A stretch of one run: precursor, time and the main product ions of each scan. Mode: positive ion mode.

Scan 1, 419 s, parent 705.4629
71.088 / 66; 80.058 / 66; 85.104 / 82; 87.047 / 99; 89.064 / 587; 102.072 / 179; 121.070 / 327; 124.086 / 185; 133.091 / 1000; 135.086 / 68; 144.082 / 252; 146.099 / 73; 147.086 / 134; 149.101 / 120; 155.105 / 120; 165.098 / 189; 166.097 / 203; 175.104 / 71; 177.119 / 471; 188.111 / 89; 210.126 / 91; 221.147 / 138; 247.215 / 528; 248.218 / 131; 273.235 / 60; 291.242 / 426; 292.245 / 81; 365.150 / 375; 366.151 / 78; 407.217 / 165; 451.247 / 179; 495.275 / 123; 702.440 / 717; 702.944 / 548; 703.446 / 303; 703.948 / 89

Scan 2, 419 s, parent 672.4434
71.089 / 76; 85.104 / 141; 87.047 / 92; 89.063 / 554; 117.097 / 63; 121.070 / 251; 131.076 / 73; 133.091 / 1000; 134.095 / 78; 144.083 / 277; 147.086 / 190; 149.101 / 88; 163.119 / 75; 165.098 / 127; 166.098 / 203; 175.105 / 86; 177.120 / 513; 188.112 / 74; 209.125 / 59; 221.148 / 164; 241.226 / 207; 247.215 / 606; 248.219 / 78; 273.232 / 59; 291.244 / 410; 292.245 / 83; 363.192 / 120; 407.219 / 344; 451.246 / 316; 452.252 / 80; 495.276 / 264; 496.275 / 61; 539.302 / 89; 647.388 / 72; 669.409 / 137; 669.910 / 80

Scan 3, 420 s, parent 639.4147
71.089 / 8; 85.105 / 10; 87.046 / 11; 89.063 / 72; 102.071 / 17; 121.069 / 46; 124.085 / 23; 133.090 / 120; 134.094 / 9; 144.083 / 19; 146.099 / 8; 147.086 / 20; 149.102 / 14; 155.104 / 12; 163.118 / 9; 165.097 / 27; 166.096 / 17; 177.118 / 50; 188.111 / 9; 209.125 / 8; 221.145 / 13; 247.214 / 68; 248.218 / 16; 291.242 / 36; 341.278 / 10; 363.190 / 9; 407.218 / 18; 451.244 / 23; 495.271 / 13; 539.301 / 8; 636.396 / 129; 636.899 / 90; 637.398 / 53; 637.898 / 12; 639.406 / 1000

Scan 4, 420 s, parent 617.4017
87.048 / 74; 89.063 / 458; 102.072 / 131; 121.069 / 384; 124.085 / 166; 133.091 / 688; 135.086 / 73; 144.082 / 170; 146.099 / 71; 147.085 / 148; 149.101 / 104; 155.105 / 84; 165.097 / 174; 166.097 / 114; 177.118 / 329; 188.111 / 77; 221.146 / 83; 247.215 / 421; 248.217 / 94; 291.243 / 310; 319.236 / 1000; 320.239 / 218; 393.983 / 99; 407.219 / 108; 413.990 / 69; 451.247 / 125; 456.002 / 75; 476.006 / 92; 478.002 / 145; 495.273 / 111; 540.023 / 380; 558.036 / 152; 614.381 / 858; 614.884 / 587; 615.387 / 305; 615.887 / 85

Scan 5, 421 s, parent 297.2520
67.057 / 93; 79.057 / 77; 81.073 / 296; 83.052 / 31; 83.088 / 35; 91.057 / 43; 93.073 / 139; 95.089 / 406; 107.090 / 93; 109.104 / 218; 113.063 / 59; 119.089 / 52; 121.105 / 75; 123.121 / 51; 127.115 / 54; 131.089 / 36; 135.121 / 147; 137.100 / 32; 137.138 / 51; 145.106 / 38; 147.121 / 34; 149.138 / 46; 153.132 / 58; 155.149 / 271; 169.128 / 1000; 170.131 / 92; 181.164 / 43; 251.246 / 36; 279.242 / 59

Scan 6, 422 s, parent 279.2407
67.058 / 133; 79.057 / 128; 81.073 / 478; 83.088 / 69; 91.057 / 128; 93.073 / 185; 95.088 / 682; 96.091 / 44; 97.069 / 61; 105.074 / 49; 107.090 / 162; 109.105 / 397; 119.091 / 88; 121.104 / 127; 123.120 / 141; 127.118 / 82; 131.090 / 90; 133.104 / 103; 135.085 / 47; 135.121 / 176; 137.103 / 40; 137.134 / 50; 145.106 / 76; 147.121 / 60; 149.028 / 207; 149.103 / 49; 149.138 / 104; 155.149 / 84; 157.106 / 45; 161.135 / 47; 169.128 / 1000; 170.132 / 49; 173.141 / 58; 179.152 / 65; 181.167 / 45; 279.241 / 152

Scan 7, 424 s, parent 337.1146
95.089 / 107; 105.036 / 191; 107.087 / 65; 109.105 / 61; 169.165 / 143; 183.143 / 278; 184.144 / 64; 207.063 / 60; 231.097 / 80; 233.079 / 64; 251.244 / 116; 335.198 / 227; 337.113 / 1000

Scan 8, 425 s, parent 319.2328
89.064 / 58; 149.062 / 133; 151.069 / 59; 153.131 / 53; 183.143 / 85; 207.059 / 119; 251.085 / 80; 277.104 / 57; 317.213 / 109; 319.234 / 1000

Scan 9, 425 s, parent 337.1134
81.072 / 145; 83.088 / 83; 93.069 / 75; 105.035 / 85; 109.102 / 102; 121.106 / 66; 135.120 / 142; 153.132 / 71; 157.018 / 67; 169.164 / 114; 183.144 / 167; 193.129 / 118; 215.028 / 73; 229.083 / 70; 249.120 / 65; 251.091 / 80; 251.248 / 120; 255.072 / 67; 261.229 / 64; 273.104 / 120; 279.237 / 69; 335.194 / 243; 337.113 / 1000

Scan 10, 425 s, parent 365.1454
71.087 / 54; 89.061 / 118; 109.106 / 70; 133.090 / 52; 163.076 / 49; 196.133 / 48; 243.107 / 74; 362.738 / 75; 365.147 / 1000

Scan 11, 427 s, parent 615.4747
133.089 / 38; 319.232 / 1000; 320.236 / 206

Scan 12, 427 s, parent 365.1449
89.063 / 164; 95.088 / 65; 133.091 / 94; 187.066 / 82; 207.058 / 82; 227.060 / 58; 241.225 / 112; 251.087 / 97; 277.102 / 62; 362.241 / 139; 362.741 / 161; 365.143 / 1000

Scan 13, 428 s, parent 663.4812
89.062 / 10; 133.090 / 17; 184.079 / 55; 247.211 / 9; 291.239 / 7; 365.147 / 92; 366.149 / 20; 661.467 / 198; 661.916 / 26; 663.483 / 1000

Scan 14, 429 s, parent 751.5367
89.063 / 6; 133.090 / 12; 177.118 / 6; 749.521 / 107; 749.977 / 7; 751.538 / 1000

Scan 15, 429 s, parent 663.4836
89.063 / 8; 133.090 / 14; 177.119 / 6; 184.079 / 14; 365.146 / 65; 366.149 / 15; 661.469 / 133; 661.919 / 10; 663.485 / 1000

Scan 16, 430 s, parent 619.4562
89.063 / 9; 133.090 / 11; 177.117 / 6; 291.949 / 5; 319.234 / 57; 320.238 / 46; 321.240 / 8; 331.964 / 8; 351.972 / 7; 393.981 / 22; 413.988 / 13; 415.984 / 12; 455.998 / 20; 457.997 / 6; 476.008 / 22; 478.002 / 36; 540.021 / 105; 541.026 / 8; 558.032 / 36; 617.441 / 154; 617.889 / 11; 619.457 / 1000

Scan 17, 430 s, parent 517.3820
71.087 / 10; 85.104 / 19; 87.047 / 12; 89.063 / 70; 102.072 / 21; 121.068 / 9; 124.087 / 11; 133.090 / 98; 144.082 / 18; 177.117 / 33; 189.118 / 8; 221.143 / 11; 227.138 / 9; 251.087 / 8; 277.102 / 9; 289.165 / 12; 296.202 / 8; 333.199 / 9; 371.222 / 8; 494.328 / 10; 515.332 / 49; 515.375 / 45; 517.386 / 1000

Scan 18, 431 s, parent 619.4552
89.062 / 5; 133.090 / 6; 319.234 / 15; 320.236 / 16; 393.981 / 9; 413.988 / 5; 415.984 / 8; 455.997 / 8; 476.007 / 7; 478.002 / 20; 540.020 / 55; 558.031 / 17; 617.439 / 107; 619.456 / 1000

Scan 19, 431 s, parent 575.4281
89.062 / 5; 133.091 / 5; 149.064 / 17; 163.080 / 12; 573.413 / 112; 575.428 / 1000

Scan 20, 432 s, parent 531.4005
89.062 / 5; 133.090 / 9; 529.386 / 128; 531.401 / 1000

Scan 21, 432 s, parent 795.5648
133.090 / 6; 793.546 / 17; 795.565 / 1000

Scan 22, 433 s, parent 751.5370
133.090 / 6; 749.522 / 19; 751.537 / 1000

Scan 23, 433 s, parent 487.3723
89.062 / 5; 133.089 / 6; 485.358 / 103; 487.374 / 1000

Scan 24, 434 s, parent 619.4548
478.002 / 7; 540.019 / 24; 558.032 / 8; 617.439 / 31; 619.456 / 1000

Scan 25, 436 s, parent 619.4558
478.001 / 6; 540.020 / 15; 558.030 / 6; 617.441 / 15; 619.456 / 1000

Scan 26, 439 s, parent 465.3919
71.088 / 124; 85.104 / 272; 86.107 / 31; 87.046 / 38; 89.062 / 1000; 90.066 / 50; 97.104 / 37; 99.120 / 52; 111.120 / 51; 113.135 / 39; 117.093 / 40; 127.152 / 40; 133.090 / 988; 134.094 / 83; 151.102 / 38; 177.118 / 365; 178.121 / 61; 195.129 / 76; 221.143 / 34; 239.156 / 66; 252.172 / 67; 274.188 / 66; 283.183 / 216; 289.169 / 39; 296.200 / 54; 296.704 / 31; 333.198 / 95; 377.224 / 31; 463.316 / 32

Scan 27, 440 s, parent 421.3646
71.088 / 169; 83.088 / 31; 85.104 / 328; 89.063 / 1000; 90.065 / 35; 97.106 / 38; 99.119 / 30; 107.075 / 41; 111.122 / 37; 113.136 / 47; 127.152 / 47; 133.090 / 925; 134.092 / 56; 151.101 / 108; 177.117 / 252; 180.996 / 45; 195.126 / 95; 239.157 / 303; 252.173 / 44

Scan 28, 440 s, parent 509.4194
71.088 / 106; 83.089 / 34; 85.104 / 189; 87.047 / 55; 89.063 / 857; 90.066 / 47; 97.104 / 35; 111.120 / 44; 113.137 / 48; 117.096 / 38; 127.151 / 41; 133.090 / 1000; 134.093 / 102; 177.117 / 372; 178.121 / 44; 221.147 / 31; 239.156 / 38; 274.188 / 59; 283.183 / 59; 289.170 / 37; 296.202 / 37; 318.216 / 39; 327.212 / 123; 333.198 / 46

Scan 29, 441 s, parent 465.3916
71.088 / 177; 83.090 / 37; 85.104 / 269; 87.047 / 41; 89.062 / 1000; 90.066 / 52; 97.104 / 39; 99.121 / 32; 111.121 / 48; 113.135 / 46; 127.152 / 36; 133.090 / 764; 134.093 / 68; 151.100 / 38; 177.118 / 312; 178.120 / 38; 195.128 / 54; 239.156 / 55; 274.189 / 46; 283.182 / 138; 289.171 / 42; 333.197 / 61

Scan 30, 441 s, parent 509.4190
71.087 / 94; 85.104 / 228; 87.048 / 42; 89.063 / 850; 90.066 / 35; 97.105 / 33; 99.121 / 36; 111.120 / 49; 113.136 / 72; 117.095 / 41; 127.151 / 39; 133.090 / 1000; 134.093 / 62; 177.117 / 403; 178.121 / 35; 195.129 / 37; 221.143 / 42; 239.156 / 50; 274.190 / 61; 283.184 / 79; 296.203 / 49; 296.704 / 32; 318.216 / 32; 327.213 / 125; 333.199 / 39

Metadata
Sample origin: Homo sapiens
MS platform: maXis
Preparation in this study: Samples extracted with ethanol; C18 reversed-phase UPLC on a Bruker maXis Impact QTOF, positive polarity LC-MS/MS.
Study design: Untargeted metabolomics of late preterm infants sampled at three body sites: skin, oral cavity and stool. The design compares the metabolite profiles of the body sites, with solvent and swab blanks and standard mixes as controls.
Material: oral cavity swab
Clinical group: healthy late preterm infant
Method: C18 RP-UPLC maXis Impact positive mode
